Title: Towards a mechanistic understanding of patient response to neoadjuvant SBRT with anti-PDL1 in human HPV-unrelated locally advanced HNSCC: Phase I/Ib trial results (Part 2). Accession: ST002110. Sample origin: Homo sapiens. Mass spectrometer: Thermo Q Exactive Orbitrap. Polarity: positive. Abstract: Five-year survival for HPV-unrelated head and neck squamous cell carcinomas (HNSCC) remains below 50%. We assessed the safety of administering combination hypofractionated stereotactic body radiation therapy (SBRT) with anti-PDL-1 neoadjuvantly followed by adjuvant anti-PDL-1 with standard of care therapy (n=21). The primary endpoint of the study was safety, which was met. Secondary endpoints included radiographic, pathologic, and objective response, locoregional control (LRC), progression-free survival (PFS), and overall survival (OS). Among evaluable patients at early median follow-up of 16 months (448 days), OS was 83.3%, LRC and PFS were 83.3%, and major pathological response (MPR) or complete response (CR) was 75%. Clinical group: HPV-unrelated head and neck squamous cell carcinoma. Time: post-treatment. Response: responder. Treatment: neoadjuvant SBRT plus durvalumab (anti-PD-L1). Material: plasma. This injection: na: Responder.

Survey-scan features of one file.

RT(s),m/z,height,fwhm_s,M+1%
248,142.123,4.3e4,17,-
249,84.057,2.5e5,6,-
249,117.028,1.9e5,3,-
249,163.998,1.3e5,17,-
249,93.504,4.9e4,3,-
249,199.001,4.2e4,3,-
249,186.930,3.9e4,2,-
249,204.967,9.1e4,28,-
249,334.912,5.1e4,3,-
249,328.983,3.6e4,6,-
250,212.021,3.7e4,4,-
250,98.060,3.5e4,3,-
250,331.007,3.4e4,3,-
250,217.003,3.2e4,5,-
250,70.013,3.2e4,2,-
250,91.505,2.5e5,1,-
250,188.998,1.8e5,14,-
250,170.981,8.0e4,6,-
250,159.962,7.8e4,19,-
250,101.011,4.9e4,5,-
250,153.033,3.7e4,8,-
250,184.013,2.8e4,3,-
250,224.039,2.9e4,4,-
251,181.033,6.4e4,13,-
251,280.932,3.0e4,6,-
251,163.075,2.5e4,2,-
252,156.981,6.1e4,16,-
252,536.165,4.3e4,9,-
252,118.527,4.0e4,3,-
252,148.933,3.3e4,4,-
252,133.033,4.5e4,2,-
252,249.970,3.5e4,3,-
252,275.888,3.1e4,3,-
253,237.954,3.9e4,25,-
253,91.028,3.6e4,4,-
253,258.886,4.9e4,6,-
253,135.083,4.0e4,8,-
253,79.018,3.9e4,2,-
253,334.912,3.5e4,4,-
253,152.036,3.3e4,3,-
253,138.980,3.3e4,10,-
253,136.022,3.0e4,26,-
254,120.026,6.7e4,2,-
254,113.518,4.6e4,10,-
254,290.887,3.8e4,27,-
254,203.994,3.7e4,20,-
254,219.019,3.2e4,2,-
254,323.883,3.0e4,2,-
254,132.035,6.2e4,3,-
254,322.949,5.8e4,12,-
254,381.986,4.0e4,6,-
254,118.065,2.9e4,6,-
254,209.946,3.2e4,3,-
255,112.987,3.7e4,4,-
255,191.962,3.8e4,3,-
255,190.050,3.7e4,22,-
255,129.054,3.5e4,5,-
255,139.112,2.3e4,1,-
255,128.118,6.6e4,20,-
255,236.956,4.8e4,17,-
255,631.803,2.8e4,8,-
256,184.485,3.1e4,4,-
256,96.515,3.6e4,14,-
256,235.169,3.4e4,4,-
256,141.951,2.3e4,2,-
257,212.003,3.8e4,45,-
257,137.096,2.5e4,3,-
257,199.169,2.2e4,2,-
257,101.011,2.9e4,3,-
257,129.054,2.7e4,3,-
258,191.001,3.9e4,5,-
258,70.013,2.9e4,6,-
258,135.080,2.3e4,3,-
259,194.117,3.4e4,8,-
259,187.984,3.2e4,4,-
259,296.861,3.1e4,2,-
260,297.861,3.2e4,6,-
260,152.036,2.4e4,5,-
260,129.979,2.5e4,5,-
260,141.989,6.2e4,6,-
260,207.985,3.4e4,5,-
260,129.054,3.2e4,9,-
260,333.914,2.6e4,6,-
261,112.520,1.5e5,11,-
261,332.977,7.3e4,13,-
261,183.985,4.5e4,4,-
261,172.996,4.0e4,12,-
261,142.097,3.2e4,14,-
261,113.107,2.9e4,21,-
261,290.978,2.8e4,10,-
261,349.018,2.7e4,6,-
261,116.082,2.6e4,4,-
262,157.086,2.8e4,3,-
262,101.011,2.6e4,7,-
262,172.018,2.4e4,2,-
262,118.065,2.3e4,9,-
262,132.035,7.5e4,6,-
262,159.006,2.9e4,25,-
262,199.001,2.7e4,20,-
262,138.055,2.5e4,4,-
262,235.169,2.4e4,3,-
262,99.080,2.3e4,7,-
262,219.966,2.3e4,4,-
263,70.492,2.6e4,4,-
263,97.040,2.3e4,11,-
264,124.978,3.1e4,4,-
264,143.107,2.8e4,6,-
264,148.097,2.2e4,2,-
264,191.001,3.4e4,7,-
264,83.085,2.2e4,3,-
265,132.035,3.4e4,6,-
265,135.080,2.7e4,6,-
265,241.998,2.3e4,3,-
265,216.131,2.0e4,3,-
265,536.165,2.6e4,5,-
265,191.997,2.6e4,4,-
265,99.092,2.6e4,3,-
265,112.076,2.1e4,9,-
265,118.028,2.5e4,2,-
266,138.980,2.8e4,6,-
266,183.029,2.0e4,3,-
267,237.020,2.9e4,3,-
267,125.038,2.1e4,4,-
267,103.956,2.0e4,4,-
268,110.522,2.3e5,6,-
268,183.985,2.6e4,6,-
268,135.117,2.4e4,2,-
268,101.012,3.4e4,6,-
268,88.509,2.0e4,3,-
268,232.154,2.8e4,8,-
268,631.804,2.5e4,4,-
268,99.092,2.1e4,3,-
268,187.984,2.0e4,5,-
269,116.082,2.3e4,11,-
269,94.546,2.7e4,7,-
270,334.911,3.0e4,8,-
270,91.054,2.1e4,6,-
270,170.977,2.0e4,2,-
270,205.107,3.1e4,7,-
270,193.999,2.9e4,4,-
270,83.536,2.7e4,12,-
270,132.066,2.4e4,20,-
271,101.011,3.3e4,4,-
271,216.131,2.1e4,4,-
271,159.945,2.5e4,5,-
271,297.897,2.4e4,9,-
271,142.086,2.3e4,3,-
271,70.013,2.2e4,7,-
272,145.981,2.8e4,4,-
272,297.861,2.7e4,8,-
272,92.071,2.3e4,3,-
272,172.018,2.2e4,1,-
272,117.934,2.0e4,6,-
272,347.012,2.5e4,14,-
272,111.080,1.8e4,2,-
272,165.091,2.0e4,8,-
272,183.029,2.0e4,4,-
273,148.933,2.7e4,38,-
273,94.065,2.7e4,17,-
273,163.075,2.4e4,15,-
273,298.894,2.2e4,6,-
273,139.039,1.8e4,5,-
273,211.131,2.2e4,5,-
274,101.011,2.6e4,4,-
274,97.065,2.3e4,5,-
275,129.054,2.6e4,2,-
275,536.165,2.2e4,6,-
275,166.981,2.6e4,22,-
276,70.013,2.9e4,4,-
276,83.037,2.0e4,8,-
277,185.154,2.5e4,7,-
277,297.897,2.1e4,5,-
277,328.915,1.9e4,2,-
277,110.522,1.5e5,4,-
277,138.980,2.6e4,13,-
277,203.994,2.4e4,5,-
277,83.536,2.2e4,5,-
277,167.963,2.1e4,22,-
277,354.011,2.2e4,16,-
277,166.004,2.1e4,5,-
277,145.134,2.1e4,8,-
277,129.102,2.1e4,14,-
277,112.076,2.0e4,6,-
277,198.978,2.0e4,8,-
278,101.011,3.3e4,6,-
278,631.803,2.6e4,6,-
278,205.107,2.1e4,6,-
278,137.133,2.1e4,5,-
278,247.943,2.0e4,4,-
278,197.117,1.9e4,3,-
278,142.097,1.9e4,6,-
278,117.980,1.7e4,4,-
278,110.522,1.4e5,6,-
278,129.054,3.2e4,3,-
278,106.050,2.5e4,12,-
278,84.960,2.3e4,8,-
278,252.174,2.2e4,17,-
278,129.091,2.0e4,9,-
278,142.086,1.9e4,3,-
279,173.117,1.7e4,3,-
279,99.014,1.2e5,6,-
279,157.994,3.2e4,5,-
279,179.107,2.0e4,7,-
280,91.054,2.5e4,8,-
280,237.221,2.0e4,4,-
280,370.355,2.4e4,4,-
280,179.990,2.1e4,3,-
280,112.520,5.5e4,3,-
280,111.080,2.1e4,19,-
281,167.070,1.9e4,5,-
281,145.980,2.2e4,3,-
281,136.022,2.2e4,5,-
281,119.014,2.1e4,5,-
282,215.979,2.7e4,3,-
282,190.050,2.6e4,12,-
282,269.284,2.5e4,6,-
282,241.216,2.2e4,7,-
282,172.997,2.2e4,7,-
282,150.014,2.0e4,2,-
282,211.131,2.1e4,6,-
282,101.012,2.7e4,4,-
282,88.004,1.7e4,4,-
283,107.950,2.7e4,20,-
283,203.994,2.1e4,3,-
283,163.940,2.0e4,8,-
283,199.998,2.1e4,7,-
284,102.536,2.6e4,4,-
284,96.515,2.2e4,8,-
284,83.068,1.7e4,4,-
285,165.091,2.2e4,5,-
285,159.945,2.2e4,10,-
285,197.117,2.2e4,5,-
285,221.994,2.1e4,3,-
285,270.899,1.8e4,4,-
286,139.039,2.3e4,13,-
286,115.039,2.1e4,15,-
286,137.133,2.0e4,5,-
286,334.911,2.0e4,4,-
286,188.100,1.9e4,4,-
286,114.073,1.9e4,2,-
286,213.185,1.8e4,6,-
286,99.014,1.1e5,8,-
286,110.522,1.0e5,5,-
286,101.012,2.5e4,5,-
286,159.006,2.3e4,13,-
287,307.889,2.2e4,5,-
287,129.091,2.1e4,13,-
287,183.985,2.4e4,4,-
287,112.076,2.4e4,8,-
287,187.985,2.1e4,4,-
287,240.987,2.1e4,11,-
287,132.035,2.0e4,3,-
287,84.960,1.9e4,4,-
288,94.065,2.4e4,7,-
288,203.994,2.5e4,10,-
288,237.954,2.3e4,11,-
288,102.536,2.1e4,4,-
288,116.082,2.1e4,6,-
288,173.956,2.0e4,4,-
288,207.985,1.9e4,5,-
289,199.001,2.4e4,20,-
289,129.054,2.7e4,4,-
289,172.018,2.1e4,3,-
289,290.887,2.0e4,5,-
289,83.049,2.0e4,5,-
289,164.006,1.9e4,4,-
289,117.980,2.4e4,9,-
289,153.936,2.3e4,4,-
290,195.138,2.5e4,21,-
291,227.200,2.1e4,13,-
291,112.520,5.0e4,8,-
291,136.022,2.2e4,4,-
291,252.174,2.0e4,7,-
291,165.091,1.8e4,2,-
291,97.065,2.4e4,14,-
291,142.098,2.1e4,4,-
291,137.133,2.1e4,3,-
291,191.993,2.0e4,2,-
291,198.978,1.9e4,2,-
292,101.011,2.5e4,4,-
292,209.028,2.2e4,3,-
292,183.138,2.0e4,5,-
292,129.054,2.7e4,5,-
292,83.536,2.0e4,4,-
293,197.153,1.9e4,6,-
293,102.536,2.4e4,7,-
293,134.081,2.0e4,5,-
293,116.082,2.0e4,4,-
293,110.522,9.8e4,6,-
293,306.892,1.9e4,3,-
294,219.976,3.2e4,18,-
294,149.988,2.6e4,8,-
294,166.004,2.6e4,9,-
294,152.036,2.5e4,12,-
294,236.956,2.4e4,5,-
294,189.980,2.3e4,6,-
294,147.065,2.1e4,3,-
294,159.945,2.0e4,5,-
294,110.060,1.9e4,9,-
294,91.054,1.9e4,4,-
294,94.545,1.9e4,4,-
294,101.011,2.4e4,2,-
294,165.091,1.9e4,6,-
294,95.044,2.7e4,2,-
294,199.998,2.4e4,4,-
295,180.951,2.5e4,15,-
295,182.948,2.4e4,12,-
295,209.154,1.9e4,9,-
295,307.889,2.9e4,5,-
295,325.220,2.7e4,20,-
295,118.978,2.5e4,27,-
295,298.894,2.5e4,12,-
295,172.997,1.9e4,10,-
296,101.011,3.0e4,4,-
296,185.154,2.4e4,18,-
296,208.039,2.2e4,7,-
296,149.096,1.7e4,2,-
296,105.520,2.3e4,11,-
297,83.038,2.1e4,5,-
298,152.036,2.1e4,2,-
298,326.937,1.6e4,2,-
299,107.086,1.7e4,2,-
